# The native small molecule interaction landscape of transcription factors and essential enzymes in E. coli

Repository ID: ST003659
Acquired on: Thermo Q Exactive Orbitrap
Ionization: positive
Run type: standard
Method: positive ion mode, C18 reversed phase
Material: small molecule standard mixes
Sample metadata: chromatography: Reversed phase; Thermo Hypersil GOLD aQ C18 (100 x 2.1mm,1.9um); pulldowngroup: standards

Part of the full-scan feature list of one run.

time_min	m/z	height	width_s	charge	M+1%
0.15	246.990	2.9e4	23	-	-
0.15	436.820	2.8e4	17	-	-
0.15	333.839	2.6e4	9	-	-
0.15	540.739	2.4e4	5	-	-
0.15	244.860	2.4e4	18	-	-
0.15	220.975	2.4e4	6	-	-
0.15	251.021	2.2e4	19	-	-
0.15	355.871	2.2e4	20	-	-
0.17	179.880	1.9e5	12	-	-
0.17	207.876	1.9e5	16	-	-
0.17	162.878	1.6e5	9	-	-
0.17	206.917	1.6e5	15	-	-
0.17	342.886	1.6e5	8	-	-
0.17	206.995	1.3e5	21	-	-
0.17	206.888	1.2e5	12	-	-
0.17	367.822	1.2e5	9	-	-
0.17	245.865	1.1e5	8	-	-
0.17	195.875	1.0e5	17	-	-
0.17	277.881	1.0e5	12	-	-
0.17	379.805	1.0e5	12	-	-
0.17	274.851	9.9e4	23	-	-
0.17	379.834	9.9e4	16	-	-
0.17	279.917	9.5e4	18	-	-
0.17	334.808	9.5e4	12	-	-
0.17	361.795	8.9e4	12	-	-
0.17	177.865	8.2e4	12	-	-
0.17	240.909	7.9e4	13	-	-
0.17	495.741	7.8e4	8	-	-
0.17	198.854	7.6e4	21	-	-
0.17	249.886	7.5e4	12	-	-
0.17	326.848	7.5e4	16	-	-
0.17	347.816	7.0e4	13	-	-
0.17	330.793	7.0e4	13	-	-
0.17	222.899	6.9e4	9	-	-
0.17	335.806	6.7e4	9	-	-
0.17	215.902	6.3e4	19	-	-
0.17	230.890	5.8e4	14	-	-
0.17	276.893	5.6e4	12	-	-
0.17	420.809	5.4e4	17	-	-
0.17	288.867	5.4e4	18	-	-
0.17	277.892	5.1e4	10	-	-
0.17	173.870	5.1e4	13	-	-
0.17	188.877	5.0e4	9	-	-
0.17	240.891	5.0e4	18	-	-
0.17	480.768	4.9e4	10	-	-
0.17	189.876	4.8e4	8	-	-
0.17	266.911	4.8e4	25	-	-
0.17	204.980	4.7e4	24	-	-
0.17	168.938	4.6e4	19	-	-
0.17	215.452	4.0e4	11	-	-
0.17	232.975	3.8e4	21	-	-
0.17	194.904	3.8e4	12	-	-
0.17	225.897	3.7e4	16	-	-
0.17	465.780	3.3e4	15	-	-
0.17	351.850	3.3e4	20	-	-
0.17	362.793	3.2e4	8	-	-
0.17	491.210	3.2e4	21	-	-
0.17	323.923	3.0e4	10	-	-
0.17	202.912	2.9e4	24	-	-
0.17	417.816	2.9e4	11	-	-
0.17	235.881	2.8e4	8	-	-
0.17	369.209	2.8e4	18	-	-
0.17	335.795	2.8e4	7	-	-
0.17	233.011	2.8e4	25	-	-
0.17	177.885	2.7e4	5	-	-
0.17	378.814	2.6e4	7	-	-
0.17	159.956	2.6e4	8	-	-
0.17	497.770	2.4e4	8	-	-
0.17	198.899	2.4e4	8	-	-
0.17	462.728	2.2e4	7	-	-
0.19	196.933	1.9e5	23	-	-
0.19	172.862	1.8e5	9	-	-
0.19	202.873	1.6e5	16	1	22
0.19	308.936	1.5e5	21	-	-
0.19	481.726	1.3e5	10	-	-
0.19	467.747	1.3e5	10	1	24
0.19	418.811	1.3e5	14	-	-
0.19	316.797	1.2e5	10	-	-
0.19	268.904	1.1e5	12	-	-
0.19	222.932	1.1e5	20	-	-
0.19	196.920	1.0e5	25	-	-
0.19	266.938	1.0e5	23	-	-
0.19	377.806	9.9e4	14	-	-
0.19	235.871	9.7e4	15	-	-
0.19	265.901	8.7e4	17	-	-
0.19	464.723	8.2e4	9	-	-
0.19	256.960	7.9e4	19	-	-
0.19	223.931	7.8e4	21	-	-
0.19	350.852	7.7e4	16	-	-
0.19	257.905	7.7e4	26	-	-
0.19	424.777	7.6e4	10	-	-
0.19	496.713	7.1e4	9	-	-
0.19	324.931	6.9e4	9	-	-
0.19	393.850	6.7e4	24	-	-
0.19	207.886	6.6e4	12	-	-
0.19	190.964	6.4e4	25	-	-
0.19	322.880	6.0e4	9	-	-
0.19	348.804	5.3e4	14	-	-
0.19	244.886	5.3e4	25	-	-
0.19	398.806	5.2e4	17	-	-
0.19	234.883	5.0e4	10	-	-
0.19	306.920	4.8e4	12	-	-
0.19	317.795	4.8e4	8	-	-
0.19	354.769	4.6e4	15	-	-
0.19	323.879	4.5e4	8	-	-
0.19	399.804	4.4e4	16	-	-
0.19	202.964	4.4e4	25	-	-
0.19	449.736	4.4e4	7	-	-
0.19	353.806	4.3e4	12	-	-
0.19	259.901	4.3e4	25	-	-
0.19	350.819	4.2e4	8	-	-
0.19	161.870	4.2e4	9	-	-
0.19	209.883	4.1e4	14	-	-
0.19	509.721	4.1e4	9	-	-
0.19	248.915	4.1e4	8	-	-
0.19	386.821	4.0e4	19	-	-
0.19	364.835	4.0e4	8	-	-
0.19	174.962	4.0e4	12	-	-
0.19	365.855	3.9e4	17	-	-
0.19	216.874	3.7e4	16	-	-
0.19	195.896	3.7e4	15	-	-
0.19	302.798	3.5e4	11	-	-
0.19	210.948	3.3e4	19	-	-
0.19	479.731	3.2e4	9	-	-
0.19	416.816	3.2e4	15	-	-
0.19	188.959	3.2e4	23	-	-
0.19	369.822	3.1e4	8	-	-
0.19	350.881	3.1e4	18	-	-
0.19	308.837	3.0e4	10	-	-
0.19	383.188	2.9e4	19	-	-
0.19	331.801	2.9e4	11	-	-
0.19	214.894	2.8e4	19	-	-
0.19	468.817	2.7e4	19	-	-
0.19	320.809	2.7e4	13	-	-
0.19	189.005	2.7e4	23	-	-
0.19	365.826	2.7e4	7	-	-
0.19	156.979	2.7e4	6	-	-
0.19	241.909	2.6e4	6	-	-
0.19	466.788	2.6e4	6	-	-
0.19	451.776	2.6e4	4	-	-
0.19	340.799	2.6e4	8	-	-
0.19	257.888	2.5e4	8	-	-
0.19	443.264	2.5e4	14	-	-
0.19	250.933	2.4e4	20	-	-
0.19	308.808	2.4e4	8	-	-
0.19	312.889	2.4e4	19	-	-
0.19	268.860	2.3e4	6	-	-
0.19	234.911	2.3e4	9	-	-
0.19	342.819	2.2e4	20	-	-
0.19	202.580	2.2e4	5	-	-
0.19	273.042	2.0e4	7	-	-
0.20	240.939	1.6e5	21	-	-
0.20	295.928	1.3e5	18	-	-
0.20	314.855	1.3e5	15	-	-
0.20	286.879	1.2e5	13	-	-
0.20	219.876	1.1e5	20	-	-
0.20	276.910	9.6e4	14	-	-
0.20	268.869	9.6e4	12	-	-
0.20	203.881	9.5e4	19	-	-
0.20	205.016	8.3e4	19	-	-
0.20	256.906	8.2e4	25	-	-
0.20	179.000	8.0e4	19	-	-
0.20	363.827	7.7e4	14	-	-
0.20	294.903	7.5e4	9	-	-
0.20	250.894	6.6e4	14	-	-
0.20	256.841	6.4e4	13	-	-
0.20	249.042	5.9e4	19	-	-
0.20	230.868	5.4e4	18	-	-
0.20	230.995	4.8e4	23	-	-
0.20	450.777	4.8e4	10	-	-
0.20	290.926	4.7e4	17	-	-
0.20	394.808	4.7e4	15	-	-
0.20	291.897	4.5e4	11	-	-
0.20	252.959	4.3e4	14	-	-
0.20	266.926	4.1e4	12	-	-
0.20	188.985	3.8e4	15	-	-
0.20	206.988	3.7e4	25	-	-
0.20	364.799	3.6e4	8	-	-
0.20	189.865	3.5e4	13	-	-
0.20	309.944	3.2e4	18	-	-
0.20	285.882	3.2e4	20	-	-
0.20	329.178	3.2e4	25	-	-
0.20	179.946	3.0e4	15	-	-
0.20	402.829	2.9e4	21	-	-
0.20	465.752	2.9e4	9	-	-
0.20	299.879	2.9e4	24	-	-
0.20	366.815	2.7e4	15	-	-
0.20	231.032	2.7e4	14	-	-
0.20	296.845	2.7e4	10	-	-
0.20	252.849	2.6e4	5	-	-
0.20	267.938	2.6e4	25	-	-
0.20	378.963	2.6e4	24	-	-
0.20	200.851	2.4e4	19	-	-
0.22	248.901	1.9e5	23	-	-
0.22	368.891	1.3e5	24	-	-
0.22	274.897	1.3e5	25	-	-
0.22	220.884	1.1e5	24	-	-
0.22	225.886	8.8e4	24	-	-
0.22	272.917	6.6e4	25	-	-
0.22	209.891	6.1e4	24	-	-
